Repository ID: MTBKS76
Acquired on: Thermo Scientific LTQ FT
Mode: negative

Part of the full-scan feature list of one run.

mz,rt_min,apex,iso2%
461.240,28.57,3.4e3,-
1129.348,28.57,3.1e3,-
859.118,28.60,4.2e3,-
609.182,28.60,3.7e3,-
242.944,28.60,3.5e3,-
889.078,28.60,3.4e3,-
785.062,28.60,2.7e3,-
866.304,28.60,2.5e3,-
959.077,28.60,2.5e3,-
609.215,28.60,2.4e3,-
609.094,28.60,1.9e3,-
689.074,28.63,1.7e4,95
713.113,28.63,1.7e4,24
717.076,28.63,1.4e4,42
300.028,28.63,1.3e4,-
853.099,28.63,1.2e4,-
851.101,28.63,8.2e3,-
667.107,28.63,7.6e3,-
671.070,28.63,7.5e3,53
745.124,28.63,7.4e3,-
708.066,28.63,7.1e3,-
707.114,28.63,6.7e3,-
739.109,28.63,5.7e3,-
1026.247,28.63,5.3e3,-
301.036,28.63,5.0e3,-
716.069,28.63,5.0e3,-
967.095,28.63,4.7e3,-
965.096,28.63,4.6e3,-
672.143,28.63,4.2e3,-
707.047,28.63,3.5e3,-
699.179,28.63,3.3e3,-
887.077,28.63,3.3e3,-
767.169,28.63,2.7e3,-
1073.070,28.63,2.3e3,-
653.113,28.63,2.1e3,-
1050.298,28.63,2.0e3,-
781.101,28.63,1.9e3,-
679.112,28.63,1.8e3,-
607.132,28.66,4.6e3,-
641.174,28.66,3.2e3,-
1110.541,28.70,5.6e3,-
667.193,28.70,2.5e3,-
661.406,28.73,3.7e3,-
405.177,28.73,2.5e3,-
439.935,28.73,2.0e3,-
847.809,28.76,1.4e4,-
1476.641,28.76,1.0e4,-
737.823,28.76,5.5e3,-
825.805,28.76,3.3e3,-
1051.294,28.76,3.0e3,-
795.372,28.76,1.8e3,-
714.820,28.80,8.7e3,-
755.811,28.80,8.1e3,-
828.814,28.80,5.9e3,-
1430.641,28.80,5.5e3,-
881.802,28.80,4.9e3,-
789.806,28.80,3.3e3,-
490.173,28.83,2.9e3,-
418.905,28.83,2.0e3,-
394.108,28.87,1.9e4,-
1157.529,28.87,4.9e3,-
1162.533,28.87,4.7e3,-
595.205,28.91,7.5e3,-
432.225,28.91,7.4e3,-
530.899,28.91,2.7e3,-
513.163,28.91,2.1e3,-
592.051,28.95,3.9e3,-
441.177,28.99,2.5e3,-
1321.652,28.99,2.4e3,-
769.832,29.03,2.5e3,-
384.079,29.03,2.5e3,-
422.925,29.03,2.1e3,-
348.920,29.08,5.9e3,-
276.921,29.11,2.5e3,-
710.265,29.11,2.1e3,-
715.225,29.11,1.9e3,-
678.792,29.15,9.3e3,-
1380.578,29.15,5.7e3,-
391.198,29.15,2.1e3,-
498.235,29.19,4.1e3,-
484.078,29.19,3.5e3,-
290.944,29.19,2.2e3,-
587.200,29.23,2.4e3,-
659.129,29.26,4.7e3,-
553.152,29.26,3.4e3,-
661.125,29.26,3.0e3,-
1042.644,29.26,2.8e3,-
419.192,29.26,2.5e3,-
547.136,29.26,2.2e3,-
222.765,29.26,1.8e3,-
485.165,29.29,1.2e4,-
637.147,29.29,1.1e4,56
766.288,29.29,3.4e3,-
646.155,29.29,3.2e3,-
865.890,29.29,2.7e3,-
607.163,29.29,2.7e3,-
843.366,29.29,2.7e3,-
453.153,29.29,2.5e3,-
601.146,29.29,2.2e3,-
647.148,29.33,6.7e3,-
835.359,29.33,3.9e3,-
774.292,29.33,3.7e3,-
713.139,29.33,2.8e3,-
694.804,29.39,6.3e3,-
722.797,29.39,5.5e3,-
1400.600,29.39,4.3e3,-
775.785,29.39,3.9e3,-
426.135,29.39,2.5e3,-
179.056,29.39,2.0e3,-
1332.608,29.42,1.7e4,29
1402.586,29.42,7.0e3,-
865.301,29.42,5.8e3,-
162.954,29.42,5.4e3,-
1399.567,29.42,3.7e3,-
1041.645,29.45,3.4e3,-
180.973,29.45,2.8e3,-
1451.580,29.45,2.6e3,-
366.114,29.45,2.2e3,-
567.208,29.45,2.1e3,-
312.193,29.45,2.0e3,-
1315.094,29.49,1.7e4,-
1318.610,29.49,9.2e3,-
1348.527,29.49,8.6e3,-
1383.090,29.49,3.3e3,-
715.135,29.49,2.8e3,-
1401.593,29.52,4.3e3,-
1350.102,29.52,4.1e3,-
516.246,29.52,2.8e3,-
473.194,29.52,2.0e3,-
160.957,29.55,9.5e3,-
727.384,29.55,8.2e3,-
444.167,29.55,6.7e3,-
490.172,29.55,6.3e3,-
1403.087,29.55,5.1e3,-
728.273,29.55,3.0e3,-
648.152,29.55,2.0e3,-
696.288,29.58,8.6e3,-
545.261,29.58,4.2e3,-
263.129,29.58,3.2e3,-
834.364,29.58,2.6e3,-
714.145,29.58,2.0e3,-
1365.968,29.58,2.0e3,-
867.296,29.58,1.8e3,-
645.152,29.61,1.2e4,-
539.175,29.61,1.2e4,-
425.182,29.61,6.4e3,-
291.145,29.61,4.5e3,-
207.060,29.61,4.4e3,-
461.159,29.61,3.4e3,-
335.135,29.61,3.3e3,-
304.113,29.61,2.2e3,-
1321.659,29.61,1.8e3,-
1150.532,29.70,4.9e3,-
290.943,29.70,2.3e3,-
569.224,29.73,3.2e3,-
710.264,29.73,2.4e3,-
287.953,29.73,2.3e3,-
877.335,29.76,6.5e3,-
854.760,29.82,1.2e4,-
1351.098,29.82,1.1e4,-
1379.585,29.84,1.6e4,-
1396.569,29.84,1.5e4,-
800.775,29.84,1.3e4,-
1358.629,29.84,1.0e4,-
762.269,29.84,9.6e3,-
853.761,29.84,9.3e3,-
706.255,29.84,5.8e3,-
1351.518,29.87,1.8e4,-
762.765,29.87,1.7e4,-
1366.559,29.87,1.5e4,-
1396.245,29.87,1.4e4,-
748.287,29.87,8.4e3,-
698.257,29.87,7.9e3,-
747.785,29.89,1.9e4,-
1435.570,29.89,1.2e4,-
855.759,29.89,1.2e4,-
708.776,29.89,1.0e4,-
520.183,29.89,9.9e3,-
761.764,29.92,1.2e4,-
1374.557,29.94,9.8e3,-
162.954,30.00,5.8e3,-
242.944,30.03,3.3e3,-
1142.521,30.07,2.5e3,-
290.944,30.07,2.4e3,-
354.937,30.11,6.9e3,-
287.953,30.11,2.7e3,-
743.172,30.11,1.8e3,-
567.209,30.15,1.8e4,7
521.204,30.15,5.4e3,-
635.198,30.15,3.1e3,-
528.902,30.15,2.1e3,-
579.173,30.20,3.0e3,-
741.175,30.20,2.9e3,-
429.177,30.24,5.9e3,-
1284.592,30.28,1.0e4,-
589.162,30.28,6.2e3,63
483.186,30.28,5.0e3,-
350.161,30.31,3.4e3,-
1180.542,30.35,9.1e3,24
1168.545,30.35,9.0e3,-
